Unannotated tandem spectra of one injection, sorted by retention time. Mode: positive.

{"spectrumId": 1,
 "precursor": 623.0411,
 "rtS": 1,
 "mz": [540.006, 477.989, 558.018, 475.996, 393.971, 455.985, 415.972, 541.010, 413.977, 351.961, 331.955, 457.986, 125.991, 353.954],
 "rel": [100, 41, 31, 20, 18, 16, 12, 12, 11, 10, 7, 6, 6, 5]}

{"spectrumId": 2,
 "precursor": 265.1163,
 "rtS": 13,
 "mz": [122.071, 144.047, 81.045, 113.029, 126.037, 123.075, 80.049],
 "rel": [100, 38, 16, 8, 6, 6, 3]}

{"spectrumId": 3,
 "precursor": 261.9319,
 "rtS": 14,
 "mz": [122.071, 144.048, 81.045, 113.029, 146.094, 80.051, 126.039, 86.060, 84.082],
 "rel": [100, 44, 21, 5, 4, 4, 4, 3, 3]}

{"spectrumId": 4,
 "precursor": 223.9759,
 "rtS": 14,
 "mz": [135.030, 152.057, 153.041, 110.035, 108.044, 107.073, 128.046, 134.049, 136.033, 107.036, 132.080, 109.050, 134.096, 96.046],
 "rel": [100, 59, 38, 30, 10, 9, 6, 5, 5, 5, 5, 4, 4, 4]}

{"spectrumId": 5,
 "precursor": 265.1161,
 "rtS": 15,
 "mz": [122.072, 144.048, 81.045, 113.029, 123.075, 126.038],
 "rel": [100, 34, 21, 9, 5, 5]}

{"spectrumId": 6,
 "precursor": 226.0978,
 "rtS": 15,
 "mz": [135.030, 152.057, 153.041, 110.035, 136.034, 108.045, 107.074, 134.046, 109.051],
 "rel": [100, 89, 36, 33, 7, 5, 4, 4, 3]}

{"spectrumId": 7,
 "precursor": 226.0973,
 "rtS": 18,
 "mz": [135.030, 152.057, 110.035, 153.041, 136.030, 107.072],
 "rel": [100, 66, 20, 17, 7, 5]}

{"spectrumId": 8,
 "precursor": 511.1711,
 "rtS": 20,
 "mz": [152.057, 248.075, 165.055, 136.075, 509.148, 262.124],
 "rel": [100, 45, 33, 28, 23, 20]}

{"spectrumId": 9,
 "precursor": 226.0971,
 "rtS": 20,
 "mz": [135.030, 152.057, 110.035, 153.041, 136.033, 109.051, 128.046, 134.046, 107.035],
 "rel": [100, 72, 31, 29, 5, 3, 3, 3, 3]}

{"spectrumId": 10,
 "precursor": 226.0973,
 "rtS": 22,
 "mz": [135.030, 152.057, 153.041, 110.035, 136.032, 134.046, 128.046, 107.036],
 "rel": [100, 65, 32, 31, 5, 4, 4, 3]}

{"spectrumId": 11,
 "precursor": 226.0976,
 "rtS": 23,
 "mz": [135.030, 152.057, 110.035, 153.041, 108.044, 136.031, 109.051, 134.047, 128.045],
 "rel": [100, 70, 37, 33, 8, 6, 5, 5, 3]}

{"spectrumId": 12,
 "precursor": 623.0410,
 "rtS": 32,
 "mz": [623.032, 540.006, 477.989, 558.019, 393.971, 475.992, 455.985, 541.012, 289.944, 331.954, 415.973, 413.978, 457.981, 478.987],
 "rel": [100, 79, 24, 20, 14, 14, 12, 10, 7, 7, 6, 6, 6, 4]}

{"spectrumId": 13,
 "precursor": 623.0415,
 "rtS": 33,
 "mz": [540.007, 477.990, 558.016, 475.993, 393.973, 455.986, 415.971, 413.979, 331.958, 351.958, 541.012, 289.942, 269.935, 457.986],
 "rel": [100, 34, 32, 21, 14, 14, 11, 9, 9, 8, 7, 5, 4, 4]}

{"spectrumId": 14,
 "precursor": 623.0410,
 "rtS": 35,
 "mz": [623.032, 540.007, 477.989, 558.018, 475.994, 455.989, 393.969, 415.975, 541.009, 413.977, 331.957, 351.962, 478.990, 457.987],
 "rel": [100, 88, 35, 31, 17, 15, 15, 14, 13, 13, 12, 6, 5, 5]}

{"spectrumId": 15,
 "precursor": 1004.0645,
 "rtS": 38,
 "mz": [383.027, 385.023, 384.031, 644.018, 386.030, 387.020],
 "rel": [100, 55, 15, 6, 6, 6]}

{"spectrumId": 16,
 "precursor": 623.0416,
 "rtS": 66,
 "mz": [540.007, 477.989, 558.017, 393.972, 475.994, 455.985, 413.976, 541.009, 415.971, 331.954, 351.961, 457.983, 289.942, 478.994],
 "rel": [100, 29, 26, 16, 15, 14, 11, 10, 10, 7, 7, 5, 4, 4]}

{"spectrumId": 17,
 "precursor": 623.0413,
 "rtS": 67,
 "mz": [540.006, 477.989, 558.017, 393.971, 475.993, 415.975, 455.986, 541.011, 331.954, 413.977, 351.962, 457.985],
 "rel": [100, 34, 29, 21, 16, 14, 13, 11, 11, 9, 8, 5]}

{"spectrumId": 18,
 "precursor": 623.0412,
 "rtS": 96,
 "mz": [540.005, 477.990, 558.015, 393.971, 455.988, 541.006, 475.991, 415.977, 413.975, 351.960, 331.955, 289.944],
 "rel": [100, 33, 29, 22, 19, 14, 13, 12, 8, 7, 7, 5]}

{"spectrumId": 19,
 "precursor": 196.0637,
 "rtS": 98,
 "mz": [108.044, 80.050, 136.039, 110.062, 137.045, 81.053, 109.048, 92.049],
 "rel": [100, 85, 41, 4, 4, 3, 3, 3]}

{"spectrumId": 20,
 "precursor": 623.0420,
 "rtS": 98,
 "mz": [540.008, 477.990, 558.016, 475.994, 393.971, 413.979, 541.009, 455.990, 415.971, 331.955, 351.960, 289.942, 353.954],
 "rel": [100, 33, 30, 14, 14, 10, 9, 8, 8, 7, 6, 5, 5]}

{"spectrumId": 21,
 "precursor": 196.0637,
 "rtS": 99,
 "mz": [108.044, 80.050, 136.039, 178.051, 109.048, 81.053, 110.060],
 "rel": [100, 80, 39, 7, 6, 6, 3]}

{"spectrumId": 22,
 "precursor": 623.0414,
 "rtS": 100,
 "mz": [623.032, 540.006, 477.991, 558.017, 475.995, 393.971, 455.988, 385.071, 415.974, 413.977, 541.007, 478.990, 351.957, 447.071],
 "rel": [100, 80, 28, 26, 20, 16, 16, 12, 11, 9, 8, 8, 8, 7]}

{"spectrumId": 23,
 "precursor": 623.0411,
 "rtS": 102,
 "mz": [623.032, 540.006, 558.014, 477.990, 385.072, 475.995, 447.071, 393.969, 541.014, 455.988, 415.974, 403.081, 270.029, 413.975],
 "rel": [100, 99, 35, 32, 19, 18, 18, 17, 14, 14, 13, 10, 9, 9]}

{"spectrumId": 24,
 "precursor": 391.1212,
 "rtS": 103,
 "mz": [178.050, 196.061, 136.040, 197.064, 179.051, 137.044, 152.071, 108.045],
 "rel": [100, 73, 50, 6, 6, 5, 4, 3]}

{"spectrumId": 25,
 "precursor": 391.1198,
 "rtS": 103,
 "mz": [178.050, 196.060, 136.039, 179.054, 197.063, 152.071, 108.045, 137.043],
 "rel": [100, 64, 42, 9, 7, 5, 5, 4]}

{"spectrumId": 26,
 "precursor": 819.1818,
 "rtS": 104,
 "mz": [447.072, 429.061, 448.078, 385.070, 430.062, 403.078, 624.117, 405.085, 387.071, 465.069, 270.030],
 "rel": [100, 67, 28, 18, 15, 14, 5, 4, 4, 4, 4]}

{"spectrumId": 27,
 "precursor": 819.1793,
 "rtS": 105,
 "mz": [447.071, 429.061, 448.070, 403.080, 385.071, 430.065, 449.075, 386.080, 218.045],
 "rel": [100, 49, 24, 20, 15, 9, 6, 6, 4]}

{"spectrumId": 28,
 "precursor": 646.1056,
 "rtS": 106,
 "mz": [644.010, 448.032, 451.041, 448.537, 469.058, 218.040, 240.026, 449.036, 452.033, 196.059, 450.529, 449.533, 502.005, 450.034],
 "rel": [100, 34, 16, 12, 11, 9, 7, 7, 5, 5, 4, 4, 3, 3]}

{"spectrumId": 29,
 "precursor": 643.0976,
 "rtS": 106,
 "mz": [448.034, 448.536, 445.030, 451.041, 446.036, 469.050, 449.042, 240.028, 447.022, 448.088, 218.045, 449.534, 196.062, 450.028],
 "rel": [100, 60, 42, 35, 34, 28, 14, 14, 13, 12, 10, 9, 9, 8]}

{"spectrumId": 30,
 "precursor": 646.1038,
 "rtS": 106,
 "mz": [644.010, 448.034, 451.045, 448.536, 469.051, 218.041, 196.062, 454.032, 452.038, 449.524, 450.033],
 "rel": [100, 26, 21, 13, 12, 10, 7, 6, 5, 3, 3]}

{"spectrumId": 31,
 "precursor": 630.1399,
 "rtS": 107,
 "mz": [240.025, 415.078, 196.060, 241.031, 178.051, 416.077, 471.024, 451.040, 485.014, 218.042, 407.072, 289.005, 417.061, 197.059],
 "rel": [100, 20, 15, 11, 9, 7, 6, 5, 5, 5, 4, 4, 4, 4]}

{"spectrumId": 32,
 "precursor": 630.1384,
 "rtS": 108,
 "mz": [240.023, 415.073, 196.058, 241.028, 453.027, 242.026, 259.030, 435.068, 196.029, 251.004, 218.042, 500.114],
 "rel": [100, 22, 15, 14, 8, 8, 8, 7, 7, 6, 6, 5]}

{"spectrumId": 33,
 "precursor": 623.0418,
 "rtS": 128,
 "mz": [540.007, 477.989, 558.018, 455.986, 393.971, 475.996, 415.969, 413.977, 331.955, 351.960, 541.011, 289.942, 287.947, 478.992],
 "rel": [100, 43, 34, 21, 20, 19, 16, 14, 10, 9, 9, 7, 6, 6]}

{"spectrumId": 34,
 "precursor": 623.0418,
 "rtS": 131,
 "mz": [540.006, 477.990, 558.017, 475.994, 393.969, 455.990, 541.012, 331.955, 413.978, 415.974, 351.961, 269.936, 457.984, 559.024],
 "rel": [100, 39, 36, 21, 17, 15, 13, 12, 11, 10, 6, 6, 5, 5]}

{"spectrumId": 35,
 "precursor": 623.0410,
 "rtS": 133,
 "mz": [623.033, 540.005, 477.989, 558.015, 393.971, 475.995, 455.989, 415.973, 541.008, 413.978, 351.960, 331.954, 457.981, 333.948],
 "rel": [100, 75, 31, 26, 17, 16, 14, 12, 9, 9, 6, 5, 4, 4]}

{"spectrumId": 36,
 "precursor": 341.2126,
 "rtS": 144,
 "mz": [295.202, 296.205, 111.092, 195.150, 241.156, 277.155, 196.155, 147.092, 101.060, 84.045, 266.124, 212.146, 211.141, 59.999],
 "rel": [100, 17, 13, 11, 9, 8, 6, 5, 5, 4, 4, 4, 4, 4]}

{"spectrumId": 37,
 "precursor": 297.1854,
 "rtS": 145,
 "mz": [97.076, 197.128, 297.182, 195.113, 101.061, 151.124, 70.064, 179.118, 295.167, 83.048, 109.079, 118.069, 152.129, 107.072],
 "rel": [100, 82, 67, 22, 17, 17, 14, 12, 12, 12, 11, 10, 10, 9]}

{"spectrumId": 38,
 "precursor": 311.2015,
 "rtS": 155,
 "mz": [111.093, 211.144, 112.095, 94.067, 138.094, 110.071, 212.150, 101.059, 149.046, 83.049, 83.075, 70.065, 114.054, 81.056],
 "rel": [100, 72, 20, 12, 12, 11, 11, 11, 10, 9, 8, 8, 8, 7]}

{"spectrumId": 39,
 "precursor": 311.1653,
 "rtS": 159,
 "mz": [193.096, 211.109, 112.039, 311.162, 111.055, 149.070, 101.059, 175.085, 83.050, 194.102, 293.147, 111.092, 124.062, 212.103],
 "rel": [100, 82, 72, 72, 39, 30, 28, 16, 15, 13, 12, 11, 11, 11]}

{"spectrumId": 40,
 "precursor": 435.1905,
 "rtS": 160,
 "mz": [435.184, 361.145, 362.152, 287.110, 231.088, 227.083, 163.072, 263.138, 363.152, 253.085, 86.096, 245.079, 288.112, 289.154],
 "rel": [100, 49, 11, 9, 7, 6, 5, 4, 4, 4, 3, 3, 3, 3]}

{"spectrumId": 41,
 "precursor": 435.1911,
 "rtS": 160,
 "mz": [361.149, 362.146, 140.018, 419.191, 136.076, 287.115, 189.098, 229.128, 147.042, 225.143, 227.086, 158.055, 120.079],
 "rel": [100, 22, 20, 19, 17, 15, 14, 14, 13, 13, 13, 12, 11]}

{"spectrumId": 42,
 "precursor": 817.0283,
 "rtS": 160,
 "mz": [419.003, 421.001, 422.999, 420.005, 422.005, 221.020, 238.985, 416.994, 417.996],
 "rel": [100, 92, 24, 14, 9, 6, 4, 4, 3]}

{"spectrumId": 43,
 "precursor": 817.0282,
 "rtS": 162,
 "mz": [419.005, 421.002, 422.999, 420.007, 422.006, 238.984, 221.020, 227.992],
 "rel": [100, 72, 15, 13, 12, 7, 5, 3]}

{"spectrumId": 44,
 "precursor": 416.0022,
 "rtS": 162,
 "mz": [221.019, 238.986, 86.096, 328.971, 182.997, 198.990, 218.972, 215.140, 414.116, 364.939, 220.973, 163.015, 309.012, 127.043],
 "rel": [100, 90, 33, 26, 23, 22, 22, 20, 20, 19, 19, 18, 18, 16]}

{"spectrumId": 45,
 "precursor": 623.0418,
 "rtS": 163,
 "mz": [540.006, 477.989, 558.018, 475.994, 393.972, 541.006, 455.990, 413.977, 415.975, 457.984, 351.958, 478.989, 333.954],
 "rel": [100, 37, 28, 19, 17, 14, 13, 9, 8, 8, 8, 5, 4]}

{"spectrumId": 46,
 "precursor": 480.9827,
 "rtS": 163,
 "mz": [479.210, 201.007, 219.017, 182.998, 405.178, 236.985, 290.994, 421.003, 158.995, 272.961, 309.011, 282.984, 273.029, 256.943],
 "rel": [100, 16, 14, 11, 8, 8, 8, 7, 6, 6, 6, 6, 5, 5]}

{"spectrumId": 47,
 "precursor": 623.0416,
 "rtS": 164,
 "mz": [540.006, 477.989, 558.019, 475.993, 393.970, 455.987, 415.974, 541.004, 413.978, 351.960, 331.954, 289.944, 457.980, 329.954],
 "rel": [100, 39, 32, 18, 15, 14, 14, 13, 11, 8, 7, 7, 5, 5]}

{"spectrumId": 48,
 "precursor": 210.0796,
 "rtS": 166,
 "mz": [108.044, 80.050, 136.039, 192.066, 109.047, 110.060, 84.959, 92.049, 65.040, 81.033, 81.053],
 "rel": [100, 76, 52, 11, 7, 7, 7, 6, 6, 5, 4]}

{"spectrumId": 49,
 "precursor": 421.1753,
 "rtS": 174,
 "mz": [363.164, 305.158, 364.166, 167.081, 221.108, 70.064, 185.064, 285.115, 331.214, 419.136, 55.051, 159.035, 223.031, 297.097],
 "rel": [100, 14, 11, 10, 9, 8, 8, 6, 6, 6, 6, 6, 6, 5]}

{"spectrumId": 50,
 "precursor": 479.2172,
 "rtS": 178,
 "mz": [477.228, 164.081, 112.075, 336.110, 86.101, 414.242, 476.173, 214.917, 180.112, 186.113, 262.083, 167.051, 232.115, 208.097],
 "rel": [100, 9, 7, 7, 6, 6, 6, 6, 6, 6, 6, 5, 5, 5]}

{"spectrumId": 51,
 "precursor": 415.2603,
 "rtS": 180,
 "mz": [89.060, 133.086, 86.097, 100.074, 177.111, 108.079, 207.062, 281.111, 149.060, 226.090, 70.067, 223.078, 290.145, 187.130],
 "rel": [100, 54, 14, 9, 9, 8, 8, 8, 7, 7, 7, 7, 7, 7]}

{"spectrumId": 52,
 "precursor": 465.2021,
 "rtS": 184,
 "mz": [407.190, 364.107, 463.210, 349.178, 70.065, 299.088, 409.196, 408.199, 129.099, 319.158, 124.077, 166.159, 380.161, 419.877],
 "rel": [100, 16, 13, 12, 12, 11, 11, 11, 10, 10, 9, 9, 9, 9]}

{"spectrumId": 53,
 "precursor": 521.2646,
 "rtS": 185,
 "mz": [518.169, 84.044, 219.070, 120.080, 234.077, 189.089, 287.076, 315.112, 84.081, 483.101, 224.069, 403.116, 243.130, 265.126],
 "rel": [100, 96, 96, 88, 88, 82, 80, 73, 72, 72, 70, 69, 67, 67]}

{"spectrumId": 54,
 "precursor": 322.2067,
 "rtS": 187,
 "mz": [204.138, 176.142, 222.148, 101.060, 205.143, 164.070, 83.049, 119.071, 118.064, 120.081, 223.147, 233.164, 93.057, 177.152],
 "rel": [100, 33, 30, 20, 14, 11, 10, 10, 9, 9, 9, 9, 8, 8]}

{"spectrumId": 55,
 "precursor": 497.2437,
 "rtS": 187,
 "mz": [497.237, 495.230, 317.144, 102.057, 285.086, 315.139, 408.139, 324.135, 137.061, 164.067, 183.059, 494.231, 460.295, 247.134],
 "rel": [100, 11, 6, 5, 5, 5, 5, 5, 5, 5, 4, 4, 4, 4]}

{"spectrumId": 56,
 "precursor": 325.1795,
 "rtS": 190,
 "mz": [164.071, 136.076, 137.077, 223.080, 79.054, 226.110, 108.047, 130.063, 191.091, 117.074, 180.054, 306.218, 120.080, 256.114],
 "rel": [100, 79, 14, 8, 7, 6, 6, 6, 6, 5, 5, 5, 5, 5]}

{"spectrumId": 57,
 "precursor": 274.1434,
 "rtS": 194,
 "mz": [272.135, 226.088, 139.051, 252.084, 233.069, 189.043, 145.014, 207.052, 251.080, 208.059, 91.053, 100.990, 174.074, 231.012],
 "rel": [100, 82, 58, 50, 49, 48, 47, 46, 46, 45, 42, 41, 39, 38]}

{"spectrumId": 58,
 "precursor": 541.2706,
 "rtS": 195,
 "mz": [539.267, 541.263, 481.264],
 "rel": [100, 34, 14]}

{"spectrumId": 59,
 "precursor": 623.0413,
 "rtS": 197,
 "mz": [540.006, 477.990, 558.017, 393.971, 541.006, 455.989, 475.996, 415.972, 413.976, 351.962, 478.990, 331.954],
 "rel": [100, 33, 28, 18, 17, 15, 14, 12, 10, 7, 6, 5]}

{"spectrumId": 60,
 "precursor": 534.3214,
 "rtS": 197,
 "mz": [103.039, 481.264, 133.085, 177.112, 235.119, 131.069, 361.101, 343.141, 373.127, 304.100, 166.129, 115.039, 180.077, 103.077],
 "rel": [100, 80, 27, 26, 24, 24, 21, 20, 20, 19, 17, 17, 17, 16]}

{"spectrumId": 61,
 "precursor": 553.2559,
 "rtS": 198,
 "mz": [495.237, 496.241, 437.239, 229.154, 329.185, 523.262, 535.164, 86.095, 403.089, 438.225, 550.171, 551.206, 227.056, 378.153],
 "rel": [100, 19, 15, 12, 11, 10, 10, 9, 9, 9, 9, 9, 9, 8]}

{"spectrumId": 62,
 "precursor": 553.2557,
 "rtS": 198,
 "mz": [495.243, 496.240, 89.061, 551.255, 269.136, 206.079, 437.223, 551.197, 324.152, 399.160, 294.040, 310.184, 396.121, 331.138],
 "rel": [100, 35, 27, 21, 17, 15, 14, 13, 13, 13, 12, 12, 12, 12]}

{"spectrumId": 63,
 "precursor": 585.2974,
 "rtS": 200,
 "mz": [583.293, 525.287],
 "rel": [100, 7]}

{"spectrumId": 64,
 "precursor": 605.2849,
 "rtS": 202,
 "mz": [155.072, 602.214, 125.058, 317.152, 341.260, 603.260, 191.072, 224.091],
 "rel": [100, 48, 42, 42, 39, 38, 35, 35]}

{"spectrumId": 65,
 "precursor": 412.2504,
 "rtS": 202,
 "mz": [295.167, 277.151, 166.088, 229.153, 86.096, 249.161, 84.082, 120.081, 217.134, 388.277, 236.087, 395.193, 410.178, 116.072],
 "rel": [100, 41, 32, 22, 21, 21, 20, 20, 19, 19, 18, 18, 18, 18]}

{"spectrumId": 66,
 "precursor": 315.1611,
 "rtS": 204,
 "mz": [293.143, 233.070, 251.080, 277.097, 218.099, 196.086, 207.054, 271.129, 189.044, 183.078, 174.072, 161.065, 240.111, 249.116],
 "rel": [100, 70, 59, 58, 41, 34, 34, 34, 30, 30, 26, 26, 22, 20]}

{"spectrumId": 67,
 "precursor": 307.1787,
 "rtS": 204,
 "mz": [89.060, 133.085, 177.113, 305.160, 87.046, 134.093, 261.120, 140.068, 131.065, 244.108, 175.096, 217.086, 247.113, 205.092],
 "rel": [100, 67, 26, 11, 9, 8, 7, 5, 5, 5, 4, 4, 4, 4]}

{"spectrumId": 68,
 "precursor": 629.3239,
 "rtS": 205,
 "mz": [315.156, 627.319, 245.111, 315.658, 367.128, 473.574, 86.096, 614.337, 304.090, 401.203, 123.079, 626.218, 267.158, 326.189],
 "rel": [100, 51, 34, 30, 26, 22, 21, 21, 19, 19, 19, 18, 17, 17]}

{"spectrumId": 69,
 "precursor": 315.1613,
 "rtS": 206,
 "mz": [315.157, 293.143, 277.096, 233.069, 251.081, 207.055, 189.045, 161.065, 218.100, 196.086, 271.131, 183.077, 89.060, 174.073],
 "rel": [100, 26, 23, 19, 15, 13, 11, 11, 11, 10, 8, 7, 6, 6]}

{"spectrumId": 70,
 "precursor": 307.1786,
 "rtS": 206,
 "mz": [89.059, 164.071, 133.086, 233.069, 138.092, 177.112, 126.091, 136.077, 144.074, 182.084, 67.016, 288.084, 166.088, 289.069],
 "rel": [100, 55, 46, 31, 29, 28, 25, 20, 17, 13, 12, 11, 11, 11]}

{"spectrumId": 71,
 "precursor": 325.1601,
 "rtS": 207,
 "mz": [164.070, 182.082, 136.076, 165.073, 126.089, 207.032, 181.061, 120.078, 215.020, 263.131, 111.047, 257.070, 281.268, 156.100],
 "rel": [100, 30, 16, 8, 7, 5, 5, 5, 4, 4, 4, 4, 4, 4]}

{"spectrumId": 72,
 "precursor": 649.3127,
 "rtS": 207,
 "mz": [89.059, 196.097, 133.086, 646.292, 387.073, 519.140, 302.140, 407.135, 216.105, 317.133, 445.122, 366.251, 320.122, 406.136],
 "rel": [100, 67, 65, 63, 61, 56, 55, 55, 54, 51, 50, 49, 48, 47]}

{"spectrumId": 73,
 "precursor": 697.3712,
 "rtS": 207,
 "mz": [697.364, 387.078, 369.067, 265.115, 181.105, 120.083, 110.073, 540.155, 353.103, 232.063, 405.139, 405.082, 369.145, 411.287],
 "rel": [100, 16, 5, 3, 3, 2, 2, 2, 2, 2, 2, 2, 2, 2]}

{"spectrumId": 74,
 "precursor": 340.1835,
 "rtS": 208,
 "mz": [340.179, 337.673, 338.172, 315.657, 89.059, 251.082, 277.094, 233.069, 337.171, 338.671, 133.085, 278.101, 321.124, 189.044],
 "rel": [100, 28, 12, 5, 5, 5, 4, 4, 4, 4, 3, 3, 3, 3]}

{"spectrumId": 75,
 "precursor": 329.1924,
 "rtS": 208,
 "mz": [133.086, 89.060, 177.112, 144.077, 221.139, 253.086, 277.086, 295.097, 287.146, 131.070, 217.106, 178.115, 90.063, 166.089],
 "rel": [100, 99, 47, 22, 13, 12, 10, 7, 6, 6, 6, 5, 5, 5]}

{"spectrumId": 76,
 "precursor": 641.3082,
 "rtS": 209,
 "mz": [641.300, 89.059, 639.283, 133.087, 134.090, 177.115, 583.292, 479.202, 87.044, 638.289, 453.224, 337.670, 168.100, 90.064],
 "rel": [100, 47, 26, 21, 16, 11, 10, 9, 8, 7, 7, 7, 6, 6]}

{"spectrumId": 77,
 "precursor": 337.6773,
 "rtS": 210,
 "mz": [315.157, 277.096, 251.080, 196.087, 233.070, 174.073, 218.099, 293.143, 207.055, 189.043, 240.112, 321.123, 89.060, 161.065],
 "rel": [100, 73, 51, 51, 48, 30, 30, 30, 30, 29, 27, 26, 26, 25]}

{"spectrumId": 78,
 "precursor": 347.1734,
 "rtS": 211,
 "mz": [347.170, 147.044, 161.064, 163.127, 225.083, 345.174, 195.061, 173.129, 265.086, 303.175, 146.040, 162.063, 168.052, 148.048],
 "rel": [100, 39, 15, 11, 9, 9, 9, 9, 9, 8, 8, 8, 8, 7]}

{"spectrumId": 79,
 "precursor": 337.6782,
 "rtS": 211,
 "mz": [315.156, 164.068, 182.081, 89.060, 277.099, 207.055, 196.087, 166.086, 152.069, 271.131, 205.094, 240.107, 133.085, 315.661],
 "rel": [100, 92, 86, 55, 52, 49, 46, 41, 40, 38, 37, 36, 33, 33]}

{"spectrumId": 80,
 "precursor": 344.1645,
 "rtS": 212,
 "mz": [147.044, 168.053, 159.048, 164.069, 263.080, 249.120, 203.072, 213.095, 146.040, 245.071, 237.084, 190.067, 322.146, 251.081],
 "rel": [100, 74, 59, 55, 52, 47, 44, 42, 36, 32, 31, 30, 30, 28]}

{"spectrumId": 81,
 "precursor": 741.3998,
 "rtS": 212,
 "mz": [542.195, 463.142, 471.142, 136.076, 709.782, 431.184, 109.029, 466.193, 416.142, 215.138, 281.145, 527.294, 557.170, 571.182],
 "rel": [100, 97, 97, 96, 96, 95, 93, 90, 89, 86, 86, 85, 84, 81]}

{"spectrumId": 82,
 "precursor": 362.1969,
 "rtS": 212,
 "mz": [359.686, 360.185, 337.671, 89.061, 133.086, 359.184, 233.069, 177.113, 338.172, 278.098, 144.078, 251.081, 360.686, 277.095],
 "rel": [100, 36, 25, 24, 22, 15, 13, 12, 9, 9, 7, 7, 7, 7]}

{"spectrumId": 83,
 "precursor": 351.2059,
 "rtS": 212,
 "mz": [89.060, 133.086, 177.112, 144.077, 221.138, 131.070, 90.063, 166.090, 134.088, 87.044, 175.097, 178.117, 347.165, 102.069],
 "rel": [100, 94, 52, 15, 14, 8, 5, 5, 5, 4, 3, 3, 3, 3]}

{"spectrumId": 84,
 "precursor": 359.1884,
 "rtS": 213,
 "mz": [337.171, 89.060, 133.086, 218.099, 233.070, 277.096, 337.671, 196.086, 251.080, 321.122, 240.113, 262.126, 177.112, 207.054],
 "rel": [100, 46, 42, 40, 36, 33, 30, 29, 26, 26, 23, 23, 22, 22]}

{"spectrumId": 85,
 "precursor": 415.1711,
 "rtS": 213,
 "mz": [245.070, 227.060, 263.080, 209.048, 189.044, 246.072, 207.054, 171.031, 415.168, 264.086, 210.054, 253.105, 303.021, 199.067],
 "rel": [100, 82, 56, 25, 17, 16, 11, 7, 7, 7, 5, 5, 5, 4]}

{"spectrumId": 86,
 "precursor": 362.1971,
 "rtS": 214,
 "mz": [359.683, 360.184, 89.060, 133.086, 177.113, 337.672, 359.185, 360.687, 233.071, 144.078, 221.138, 278.098, 277.094, 207.059],
 "rel": [100, 39, 24, 17, 12, 11, 11, 9, 8, 7, 5, 5, 5, 4]}

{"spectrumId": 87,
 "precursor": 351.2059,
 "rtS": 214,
 "mz": [89.060, 133.086, 177.112, 144.077, 221.140, 131.070, 87.043, 217.105, 73.028, 178.118, 134.089],
 "rel": [100, 73, 39, 12, 9, 5, 4, 4, 4, 4, 4]}

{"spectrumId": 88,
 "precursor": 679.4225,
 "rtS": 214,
 "mz": [133.086, 89.060, 177.112, 87.043, 134.090, 175.095, 221.136, 90.063, 131.070, 117.090, 353.219],
 "rel": [100, 70, 36, 11, 7, 5, 5, 5, 5, 4, 3]}

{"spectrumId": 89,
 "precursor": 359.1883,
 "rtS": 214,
 "mz": [337.169, 277.095, 89.060, 218.099, 233.070, 133.086, 321.121, 240.111, 196.086, 262.126, 315.157, 177.113, 251.079, 337.672],
 "rel": [100, 49, 46, 42, 38, 36, 28, 24, 24, 23, 23, 21, 21, 21]}

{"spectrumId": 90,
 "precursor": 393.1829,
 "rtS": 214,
 "mz": [370.172, 348.157, 251.079, 362.191, 277.097, 233.068, 163.028, 370.680, 375.196, 207.051, 359.182, 348.663, 189.044, 362.691],
 "rel": [100, 62, 54, 51, 43, 32, 19, 18, 18, 17, 15, 15, 15, 14]}

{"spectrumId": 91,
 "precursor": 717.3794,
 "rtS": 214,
 "mz": [715.372],
 "rel": [100]}

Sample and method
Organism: Homo sapiens
Instrument: maXis
Preparation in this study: Fecal extracts analysed by C18 reversed-phase UHPLC coupled to a high-resolution Q-Exactive mass spectrometer.
Material: feces
Clinical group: ulcerative colitis
Title: IBD Severity Part 2 Human Samples
Accession: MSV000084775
